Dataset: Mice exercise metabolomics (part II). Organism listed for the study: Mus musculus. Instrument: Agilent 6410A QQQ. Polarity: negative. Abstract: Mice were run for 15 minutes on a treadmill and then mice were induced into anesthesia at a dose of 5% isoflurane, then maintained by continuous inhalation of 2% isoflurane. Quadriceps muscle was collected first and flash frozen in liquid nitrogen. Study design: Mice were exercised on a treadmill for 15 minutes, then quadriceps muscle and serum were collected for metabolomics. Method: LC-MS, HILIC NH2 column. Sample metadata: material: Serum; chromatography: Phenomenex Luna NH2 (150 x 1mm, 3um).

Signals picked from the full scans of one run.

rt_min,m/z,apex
3.05,430.974,9.6e2
3.05,739.513,9.2e2
3.05,451.452,8.6e2
3.07,759.525,1.7e3
3.07,281.248,1.5e3
3.07,809.564,8.6e2
3.07,463.297,8.4e2
3.09,307.196,3.0e3
3.09,381.240,2.5e3
3.09,907.636,1.4e3
3.09,425.254,1.3e3
3.09,225.081,8.2e2
3.10,743.491,2.6e3
3.10,337.208,2.4e3
3.12,733.504,3.3e3
3.12,807.503,2.5e3
3.12,735.519,1.6e3
3.12,744.505,1.1e3
3.12,213.126,1.0e3
3.12,803.468,8.5e2
3.14,906.634,2.8e3
3.14,878.603,1.9e3
3.14,767.533,1.7e3
3.14,904.620,1.2e3
3.14,681.514,8.5e2
3.15,323.191,3.4e3
3.15,367.221,3.1e3
3.15,395.390,1.7e3
3.15,380.976,1.3e3
3.15,411.243,1.2e3
3.15,180.989,1.1e3
3.15,444.972,1.1e3
3.15,794.951,1.0e3
3.15,450.263,9.1e2
3.15,862.598,8.2e2
3.17,395.386,1.2e3
3.17,199.039,1.2e3
3.17,707.483,9.9e2
3.17,844.551,9.0e2
3.17,694.957,8.6e2
3.17,284.264,8.2e2
3.19,693.472,3.6e3
3.19,397.226,2.3e3
3.19,850.566,1.2e3
3.19,180.992,1.2e3
3.19,441.249,1.1e3
3.19,537.251,1.0e3
3.19,838.557,9.0e2
3.20,230.987,1.6e3
3.20,765.544,1.2e3
3.20,178.066,9.1e2
3.22,349.206,1.7e3
3.22,383.353,1.5e3
3.22,381.372,1.5e3
3.22,223.083,1.0e3
3.22,143.045,8.3e2
3.24,383.351,1.5e3
3.24,111.019,9.9e2
3.24,836.532,9.8e2
3.24,238.084,8.8e2
3.24,398.230,8.5e2
3.24,869.574,8.2e2
3.25,330.979,1.5e3
3.25,394.975,1.2e3
3.25,523.233,1.1e3
3.25,282.039,1.0e3
3.25,844.564,1.0e3
3.25,177.040,9.0e2
3.25,158.122,8.0e2
3.27,250.144,1.7e3
3.27,165.077,1.7e3
3.27,641.463,1.7e3
3.27,195.811,1.7e3
3.27,583.269,1.5e3
3.27,822.539,1.2e3
3.27,423.223,9.3e2
3.29,794.543,2.4e3
3.29,509.218,2.3e3
3.29,215.165,1.2e3
3.29,770.518,1.1e3
3.29,677.439,1.0e3
3.29,353.339,1.0e3
3.29,425.362,9.3e2
3.29,777.549,8.3e2
3.30,134.074,2.1e3
3.30,134.895,2.1e3
3.30,767.543,1.4e3
3.32,868.574,1.1e3
3.32,380.977,9.2e2
3.32,271.081,9.1e2
3.34,274.056,1.1e3
3.34,136.891,1.1e3
3.34,819.555,1.1e3
3.34,340.330,9.4e2
3.34,277.148,7.8e2
3.35,383.143,2.5e3
3.35,180.990,1.3e3
3.35,353.343,1.2e3
3.35,399.120,1.2e3
3.35,263.122,8.9e2
